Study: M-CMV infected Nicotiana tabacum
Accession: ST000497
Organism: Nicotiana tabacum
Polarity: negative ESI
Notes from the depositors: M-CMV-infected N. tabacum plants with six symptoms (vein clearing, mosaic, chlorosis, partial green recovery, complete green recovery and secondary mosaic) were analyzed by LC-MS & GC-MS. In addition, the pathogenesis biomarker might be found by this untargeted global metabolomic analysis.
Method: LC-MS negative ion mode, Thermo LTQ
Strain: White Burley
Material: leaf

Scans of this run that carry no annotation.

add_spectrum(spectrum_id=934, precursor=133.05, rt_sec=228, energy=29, mass=[88.83, 100.79, 101.86, 104.00, 114.77, 132.88], rel_int=[15, 11, 6, 5, 115, 999])

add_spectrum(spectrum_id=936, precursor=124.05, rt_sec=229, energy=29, mass=[59.72, 61.68, 78.84, 79.72, 80.98, 90.76, 92.79, 103.79, 104.91, 123.84], rel_int=[48, 779, 73, 545, 57, 52, 36, 52, 211, 999])

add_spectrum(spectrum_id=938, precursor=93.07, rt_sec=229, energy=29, mass=[61.00, 72.91, 92.79], rel_int=[2, 2, 999])

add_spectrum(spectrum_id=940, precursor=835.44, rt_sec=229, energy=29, mass=[712.36, 727.44, 771.44, 772.39, 803.32, 804.39], rel_int=[32, 11, 208, 46, 999, 191])

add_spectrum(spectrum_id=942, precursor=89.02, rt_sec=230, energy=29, mass=[87.74, 88.69], rel_int=[103, 999])

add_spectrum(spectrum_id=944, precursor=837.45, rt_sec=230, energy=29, mass=[712.46, 713.45, 771.47, 772.42, 773.44, 803.44, 804.42, 805.39], rel_int=[24, 10, 145, 80, 25, 999, 455, 115])

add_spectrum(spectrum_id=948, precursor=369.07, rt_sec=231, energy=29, mass=[112.95, 118.69, 124.86, 131.02, 142.96, 148.82, 160.95, 178.90], rel_int=[74, 67, 13, 23, 144, 17, 127, 999])

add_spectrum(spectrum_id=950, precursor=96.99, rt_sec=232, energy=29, mass=[52.68, 96.67], rel_int=[30, 999])

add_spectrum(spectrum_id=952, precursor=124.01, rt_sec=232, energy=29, mass=[61.71, 79.14, 79.87, 80.91, 90.83, 91.88, 96.90, 104.74, 107.91, 123.82], rel_int=[824, 186, 341, 38, 82, 62, 95, 170, 34, 999])

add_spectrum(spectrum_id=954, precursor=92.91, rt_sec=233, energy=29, mass=[60.98, 92.81], rel_int=[2, 999])

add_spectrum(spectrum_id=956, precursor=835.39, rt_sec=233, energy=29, mass=[712.27, 713.45, 727.36, 728.50, 771.43, 772.51, 803.41, 804.41], rel_int=[56, 15, 53, 23, 328, 128, 999, 320])

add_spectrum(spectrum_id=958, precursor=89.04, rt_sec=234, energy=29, mass=[59.08, 61.00, 70.88, 75.99, 88.83], rel_int=[1, 1, 1, 1, 999])

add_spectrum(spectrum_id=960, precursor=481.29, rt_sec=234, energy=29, mass=[172.97, 174.08, 176.84, 177.89, 231.17, 274.94, 307.14, 308.16, 449.28, 450.35], rel_int=[999, 43, 27, 25, 23, 111, 288, 43, 780, 146])

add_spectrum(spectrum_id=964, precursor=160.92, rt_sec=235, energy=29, mass=[72.78, 88.85, 96.85, 100.83, 112.85, 116.71, 130.91, 132.71, 142.98, 161.01], rel_int=[320, 374, 330, 311, 362, 999, 890, 526, 219, 465])

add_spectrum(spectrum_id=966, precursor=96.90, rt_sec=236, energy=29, mass=[52.68, 96.74], rel_int=[41, 999])

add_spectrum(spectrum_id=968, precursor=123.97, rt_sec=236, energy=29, mass=[59.70, 61.66, 79.67, 90.80, 91.87, 92.98, 103.87, 104.89, 108.94, 123.85], rel_int=[76, 749, 678, 28, 53, 28, 26, 149, 42, 999])

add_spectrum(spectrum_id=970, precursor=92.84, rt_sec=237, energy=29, mass=[89.92, 92.77], rel_int=[2, 999])

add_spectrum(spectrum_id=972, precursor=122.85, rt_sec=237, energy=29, mass=[58.63, 59.73, 77.85, 78.92, 90.82, 93.83, 104.16, 105.02, 122.81], rel_int=[31, 21, 38, 3, 34, 40, 29, 10, 999])

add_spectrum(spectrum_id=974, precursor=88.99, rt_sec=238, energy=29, mass=[87.73, 88.73], rel_int=[96, 999])

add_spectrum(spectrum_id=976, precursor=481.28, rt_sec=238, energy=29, mass=[172.90, 275.06, 307.18, 449.11, 450.17], rel_int=[28, 13, 19, 999, 123])

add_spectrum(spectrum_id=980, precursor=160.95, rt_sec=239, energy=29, mass=[72.76, 88.76, 96.82, 98.70, 100.73, 112.73, 116.75, 130.86, 132.87, 160.95], rel_int=[214, 361, 243, 180, 299, 220, 999, 874, 465, 329])

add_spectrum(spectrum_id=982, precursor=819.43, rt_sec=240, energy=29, mass=[257.15, 301.06, 337.25, 517.19, 518.35, 696.39, 775.34, 776.38, 787.45, 788.41], rel_int=[44, 98, 42, 999, 160, 55, 109, 44, 217, 44])

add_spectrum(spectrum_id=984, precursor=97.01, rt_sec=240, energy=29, mass=[52.71, 96.67], rel_int=[24, 999])

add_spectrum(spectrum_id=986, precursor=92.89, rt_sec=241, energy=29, mass=[59.90, 61.94, 73.91, 92.68], rel_int=[1, 1, 5, 999])

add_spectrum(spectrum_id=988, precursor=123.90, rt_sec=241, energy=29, mass=[59.78, 61.71, 79.04, 79.82, 80.72, 90.85, 92.76, 97.03, 104.88, 123.89], rel_int=[70, 814, 168, 531, 38, 72, 48, 39, 143, 999])

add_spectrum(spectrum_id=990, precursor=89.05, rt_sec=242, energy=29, mass=[70.88, 74.89, 88.74], rel_int=[1, 1, 999])

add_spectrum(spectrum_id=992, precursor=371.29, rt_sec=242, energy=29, mass=[112.89, 118.86, 124.93, 128.95, 142.89, 158.82, 160.79, 178.79, 209.05], rel_int=[104, 16, 27, 15, 46, 94, 999, 20, 251])

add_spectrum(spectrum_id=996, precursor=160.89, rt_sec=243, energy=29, mass=[72.78, 88.78, 96.81, 100.75, 112.82, 116.66, 130.80, 132.85, 142.63, 160.88], rel_int=[257, 326, 345, 289, 242, 999, 721, 448, 316, 289])

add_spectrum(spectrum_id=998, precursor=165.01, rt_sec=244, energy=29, mass=[86.92, 92.90, 100.88, 120.84, 133.01, 136.01, 136.94, 146.84, 148.82, 165.02], rel_int=[232, 383, 231, 539, 578, 390, 502, 401, 999, 402])

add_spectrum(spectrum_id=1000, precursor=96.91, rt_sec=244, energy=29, mass=[52.74, 96.78], rel_int=[33, 999])

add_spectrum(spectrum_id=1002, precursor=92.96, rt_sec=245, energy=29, mass=[61.92, 73.03, 92.72], rel_int=[3, 1, 999])

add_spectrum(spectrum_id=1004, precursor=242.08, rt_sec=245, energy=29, mass=[181.03, 182.16, 198.17, 223.97, 225.05, 226.13], rel_int=[659, 80, 12, 43, 999, 146])

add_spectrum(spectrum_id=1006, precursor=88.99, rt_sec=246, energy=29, mass=[87.98, 88.89], rel_int=[162, 999])

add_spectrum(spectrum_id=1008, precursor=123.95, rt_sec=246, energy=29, mass=[59.80, 61.71, 78.69, 79.66, 90.67, 91.75, 96.87, 103.79, 104.78, 123.75], rel_int=[87, 655, 91, 502, 94, 29, 64, 31, 160, 999])

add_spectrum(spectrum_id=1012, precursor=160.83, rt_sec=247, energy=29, mass=[72.86, 88.81, 96.83, 100.85, 112.86, 116.82, 130.90, 132.79, 142.81, 160.96], rel_int=[242, 265, 357, 340, 263, 999, 919, 773, 288, 337])

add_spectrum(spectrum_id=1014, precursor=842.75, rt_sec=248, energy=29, mass=[323.13, 584.78, 681.54, 686.37, 749.42, 780.60, 810.55, 822.30, 825.29, 827.09], rel_int=[193, 199, 444, 193, 279, 400, 999, 360, 624, 368])

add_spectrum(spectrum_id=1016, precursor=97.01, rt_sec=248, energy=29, mass=[52.67, 68.90, 96.70], rel_int=[30, 1, 999])

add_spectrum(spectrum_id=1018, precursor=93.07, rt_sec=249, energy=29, mass=[61.05, 92.80], rel_int=[1, 999])

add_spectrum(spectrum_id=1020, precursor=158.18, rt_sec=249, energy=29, mass=[156.98, 158.01], rel_int=[44, 999])

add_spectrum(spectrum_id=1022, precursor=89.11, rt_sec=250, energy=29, mass=[58.91, 74.92, 88.75], rel_int=[1, 1, 999])

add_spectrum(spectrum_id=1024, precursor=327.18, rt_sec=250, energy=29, mass=[171.03, 209.11, 211.14, 221.12, 229.14, 230.12, 239.11, 291.21, 292.31, 309.15], rel_int=[231, 175, 483, 168, 999, 90, 152, 584, 67, 225])

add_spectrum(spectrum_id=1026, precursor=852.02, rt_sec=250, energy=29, mass=[687.91, 700.36, 776.84, 778.57, 788.44, 818.46, 819.57, 820.42, 832.61, 841.68], rel_int=[140, 149, 261, 346, 141, 999, 504, 202, 143, 157])

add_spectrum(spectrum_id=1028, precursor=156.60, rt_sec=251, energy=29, mass=[156.06, 157.05], rel_int=[145, 999])

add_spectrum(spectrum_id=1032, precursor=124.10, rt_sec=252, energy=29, mass=[59.88, 61.66, 79.10, 79.81, 80.78, 90.73, 96.89, 104.97, 107.96, 123.84], rel_int=[64, 569, 153, 295, 56, 36, 58, 63, 21, 999])

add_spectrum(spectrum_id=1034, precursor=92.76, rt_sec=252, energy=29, mass=[60.95, 89.87, 91.03, 92.78], rel_int=[1, 1, 3, 999])

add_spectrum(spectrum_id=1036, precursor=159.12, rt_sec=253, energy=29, mass=[158.10, 159.10], rel_int=[999, 82])

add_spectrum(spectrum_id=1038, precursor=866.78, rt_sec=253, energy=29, mass=[345.74, 468.49, 730.91, 771.80, 803.51, 833.33, 834.52, 841.30, 848.30, 849.27], rel_int=[330, 327, 356, 307, 230, 999, 454, 237, 469, 250])

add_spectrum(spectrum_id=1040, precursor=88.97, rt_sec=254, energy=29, mass=[87.85, 88.82], rel_int=[109, 999])

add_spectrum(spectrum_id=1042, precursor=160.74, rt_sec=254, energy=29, mass=[72.81, 88.77, 96.89, 100.79, 112.83, 116.77, 130.96, 132.96, 142.86, 161.03], rel_int=[266, 384, 373, 230, 327, 926, 999, 401, 217, 454])

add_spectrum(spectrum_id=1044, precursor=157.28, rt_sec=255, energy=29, mass=[112.96, 138.98, 157.09], rel_int=[12, 7, 999])

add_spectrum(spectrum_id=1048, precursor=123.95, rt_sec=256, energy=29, mass=[59.94, 61.77, 79.05, 79.78, 90.86, 96.70, 104.88, 107.90, 109.06, 123.80], rel_int=[118, 402, 38, 264, 125, 49, 133, 29, 21, 999])

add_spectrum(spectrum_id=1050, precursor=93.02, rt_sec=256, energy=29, mass=[72.95, 89.95, 92.85], rel_int=[5, 2, 999])

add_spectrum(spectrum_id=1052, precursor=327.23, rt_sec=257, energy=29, mass=[170.99, 172.08, 183.08, 201.13, 213.15, 273.10, 291.21, 308.15, 309.25, 310.35], rel_int=[999, 64, 51, 302, 147, 69, 253, 66, 605, 67])

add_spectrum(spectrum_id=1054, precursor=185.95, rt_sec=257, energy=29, mass=[90.72, 91.71, 123.96, 124.92, 140.99, 147.01, 148.07, 165.91, 166.93, 167.92], rel_int=[195, 291, 318, 361, 336, 342, 409, 374, 999, 372])

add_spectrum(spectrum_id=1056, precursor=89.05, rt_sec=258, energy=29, mass=[70.89, 88.77], rel_int=[2, 999])

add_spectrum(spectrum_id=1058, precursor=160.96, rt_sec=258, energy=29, mass=[72.79, 88.76, 96.90, 100.86, 112.89, 116.91, 130.86, 132.72, 142.89, 161.08], rel_int=[301, 271, 316, 350, 386, 996, 999, 548, 271, 398])

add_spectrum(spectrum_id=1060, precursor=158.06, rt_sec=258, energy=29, mass=[157.00, 158.05], rel_int=[133, 999])

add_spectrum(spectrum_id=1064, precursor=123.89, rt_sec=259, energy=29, mass=[59.70, 61.72, 79.14, 79.80, 80.83, 90.81, 104.00, 104.90, 105.96, 123.86], rel_int=[88, 788, 66, 255, 27, 127, 64, 124, 23, 999])

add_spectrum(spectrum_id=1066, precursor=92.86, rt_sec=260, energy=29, mass=[60.91, 72.89, 92.74], rel_int=[3, 1, 999])

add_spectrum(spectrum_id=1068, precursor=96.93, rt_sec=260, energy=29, mass=[52.75, 96.84], rel_int=[20, 999])

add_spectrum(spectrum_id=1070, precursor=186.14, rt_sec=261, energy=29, mass=[90.86, 91.85, 123.89, 125.03, 141.00, 146.87, 147.84, 165.84, 167.01, 168.01], rel_int=[144, 185, 263, 332, 325, 348, 340, 271, 999, 270])

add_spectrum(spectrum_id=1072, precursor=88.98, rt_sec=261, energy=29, mass=[58.94, 74.90, 88.83], rel_int=[1, 1, 999])

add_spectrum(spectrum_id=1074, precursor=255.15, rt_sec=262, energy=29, mass=[193.19, 209.63, 210.94, 222.84, 227.01, 227.91, 228.87, 237.15, 239.25, 255.19], rel_int=[15, 16, 53, 22, 24, 999, 66, 89, 16, 160])

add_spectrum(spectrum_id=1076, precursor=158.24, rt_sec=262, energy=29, mass=[157.07, 158.11], rel_int=[208, 999])

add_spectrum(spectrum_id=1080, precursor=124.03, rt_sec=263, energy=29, mass=[59.16, 59.95, 61.68, 79.64, 80.84, 90.75, 96.81, 103.95, 104.84, 123.76], rel_int=[38, 43, 532, 286, 71, 125, 46, 49, 101, 999])

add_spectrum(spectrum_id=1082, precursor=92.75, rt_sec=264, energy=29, mass=[61.02, 76.94, 92.84], rel_int=[2, 1, 999])

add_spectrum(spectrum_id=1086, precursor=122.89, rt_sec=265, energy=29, mass=[59.99, 78.02, 78.98, 90.91, 93.85, 94.87, 103.90, 104.96, 122.79], rel_int=[7, 24, 6, 30, 19, 4, 13, 25, 999])

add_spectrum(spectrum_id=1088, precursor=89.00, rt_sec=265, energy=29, mass=[87.70, 88.73], rel_int=[96, 999])

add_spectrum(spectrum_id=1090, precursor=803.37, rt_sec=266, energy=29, mass=[727.44, 771.45, 772.36], rel_int=[21, 999, 117])

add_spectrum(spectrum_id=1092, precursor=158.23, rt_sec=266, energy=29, mass=[157.03, 158.02], rel_int=[211, 999])

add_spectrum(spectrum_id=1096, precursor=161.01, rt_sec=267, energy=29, mass=[72.92, 88.74, 96.74, 100.77, 112.87, 116.76, 130.91, 132.97, 142.68, 160.88], rel_int=[202, 325, 353, 263, 270, 966, 999, 442, 276, 424])

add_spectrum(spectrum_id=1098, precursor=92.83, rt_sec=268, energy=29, mass=[72.92, 92.75], rel_int=[3, 999])

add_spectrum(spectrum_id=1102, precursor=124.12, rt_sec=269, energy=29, mass=[59.79, 61.68, 78.43, 79.59, 80.82, 90.60, 92.86, 96.75, 104.93, 123.75], rel_int=[40, 609, 34, 336, 35, 104, 39, 119, 77, 999])

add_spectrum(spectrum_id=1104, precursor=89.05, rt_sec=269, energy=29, mass=[70.92, 88.82], rel_int=[1, 999])

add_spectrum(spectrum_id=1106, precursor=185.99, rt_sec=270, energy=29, mass=[91.79, 123.86, 124.86, 140.91, 146.25, 146.88, 147.91, 165.91, 166.91, 168.04], rel_int=[242, 284, 383, 297, 250, 291, 332, 336, 999, 394])

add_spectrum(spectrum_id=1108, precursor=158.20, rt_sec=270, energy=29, mass=[157.10, 158.11], rel_int=[257, 999])

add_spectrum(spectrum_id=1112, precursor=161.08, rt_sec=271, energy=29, mass=[72.65, 88.73, 96.90, 100.77, 112.82, 116.66, 130.92, 132.81, 142.95, 160.96], rel_int=[290, 347, 267, 352, 142, 999, 742, 460, 166, 298])

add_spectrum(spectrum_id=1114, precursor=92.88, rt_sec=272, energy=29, mass=[72.90, 92.68], rel_int=[3, 999])

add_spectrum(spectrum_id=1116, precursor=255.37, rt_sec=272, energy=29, mass=[193.19, 211.02, 221.92, 227.98, 228.96, 235.89, 237.10, 238.19, 241.98, 255.13], rel_int=[92, 342, 182, 99, 64, 205, 526, 86, 100, 999])

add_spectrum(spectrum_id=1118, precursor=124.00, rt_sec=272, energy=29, mass=[61.67, 78.67, 79.67, 90.73, 91.85, 93.03, 96.81, 104.87, 108.78, 123.96], rel_int=[276, 25, 338, 66, 36, 14, 89, 107, 28, 999])

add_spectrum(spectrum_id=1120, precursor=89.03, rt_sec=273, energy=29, mass=[74.91, 88.83], rel_int=[1, 999])

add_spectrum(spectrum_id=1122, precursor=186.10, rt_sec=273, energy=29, mass=[92.01, 92.94, 123.88, 124.97, 140.96, 147.05, 147.89, 165.92, 167.01, 168.01], rel_int=[319, 252, 399, 537, 379, 430, 291, 465, 999, 580])

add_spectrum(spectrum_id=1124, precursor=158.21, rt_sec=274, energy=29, mass=[112.98, 138.96, 158.07], rel_int=[11, 6, 999])

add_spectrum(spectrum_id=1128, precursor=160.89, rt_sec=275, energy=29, mass=[72.80, 88.81, 96.86, 100.81, 112.87, 116.73, 130.81, 132.80, 142.93, 161.06], rel_int=[266, 325, 330, 372, 394, 991, 999, 494, 265, 387])

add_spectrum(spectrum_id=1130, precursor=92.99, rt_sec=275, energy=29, mass=[91.72, 92.78], rel_int=[93, 999])

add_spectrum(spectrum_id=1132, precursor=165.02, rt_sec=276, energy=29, mass=[86.74, 92.86, 101.83, 120.88, 132.86, 135.89, 136.90, 146.92, 148.76, 165.02], rel_int=[271, 510, 280, 531, 615, 333, 976, 458, 999, 478])

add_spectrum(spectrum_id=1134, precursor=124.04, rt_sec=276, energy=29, mass=[59.73, 61.77, 79.57, 80.82, 90.86, 96.93, 103.91, 104.87, 110.07, 123.76], rel_int=[50, 464, 337, 31, 139, 59, 24, 104, 19, 999])

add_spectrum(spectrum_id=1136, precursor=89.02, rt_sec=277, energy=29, mass=[58.91, 70.96, 88.68], rel_int=[2, 1, 999])

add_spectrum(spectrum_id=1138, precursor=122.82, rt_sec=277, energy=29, mass=[58.69, 59.72, 77.67, 90.71, 93.80, 103.88, 104.93, 122.80], rel_int=[19, 22, 31, 41, 13, 17, 30, 999])

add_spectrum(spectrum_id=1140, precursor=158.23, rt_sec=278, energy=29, mass=[112.92, 114.93, 128.95, 158.12], rel_int=[9, 6, 7, 999])

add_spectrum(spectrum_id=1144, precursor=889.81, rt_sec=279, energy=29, mass=[545.79, 770.63, 773.16, 781.28, 816.43, 826.40, 831.00, 856.67, 857.47, 866.33], rel_int=[661, 209, 560, 223, 394, 503, 357, 796, 999, 533])

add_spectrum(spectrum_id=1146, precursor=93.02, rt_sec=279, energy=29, mass=[71.89, 74.00, 92.84], rel_int=[2, 2, 999])

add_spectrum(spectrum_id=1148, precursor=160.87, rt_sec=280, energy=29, mass=[72.82, 88.95, 96.87, 100.89, 112.83, 116.78, 130.80, 132.85, 142.85, 160.95], rel_int=[160, 224, 228, 237, 233, 762, 999, 494, 210, 250])

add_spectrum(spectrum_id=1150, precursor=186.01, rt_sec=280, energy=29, mass=[91.93, 123.96, 124.95, 140.93, 147.02, 147.96, 165.90, 166.95, 168.04, 186.03], rel_int=[323, 310, 483, 311, 478, 453, 355, 999, 673, 291])

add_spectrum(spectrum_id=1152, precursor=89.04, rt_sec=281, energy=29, mass=[74.87, 88.76], rel_int=[1, 999])

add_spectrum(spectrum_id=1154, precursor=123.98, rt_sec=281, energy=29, mass=[61.78, 78.90, 79.76, 82.74, 90.81, 92.87, 95.08, 96.87, 104.75, 123.81], rel_int=[294, 79, 151, 32, 115, 32, 29, 61, 77, 999])

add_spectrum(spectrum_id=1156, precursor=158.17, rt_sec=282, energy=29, mass=[112.90, 128.89, 139.01, 158.07], rel_int=[11, 5, 6, 999])

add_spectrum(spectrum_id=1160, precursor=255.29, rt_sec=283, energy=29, mass=[193.18, 210.63, 211.24, 221.85, 224.95, 235.99, 237.02, 238.18, 240.69, 255.31], rel_int=[153, 148, 821, 104, 169, 212, 714, 164, 151, 999])

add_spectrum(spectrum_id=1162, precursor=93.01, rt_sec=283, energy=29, mass=[73.99, 92.75], rel_int=[2, 999])

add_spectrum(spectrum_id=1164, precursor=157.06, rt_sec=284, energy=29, mass=[112.95, 139.05, 157.05], rel_int=[10, 9, 999])
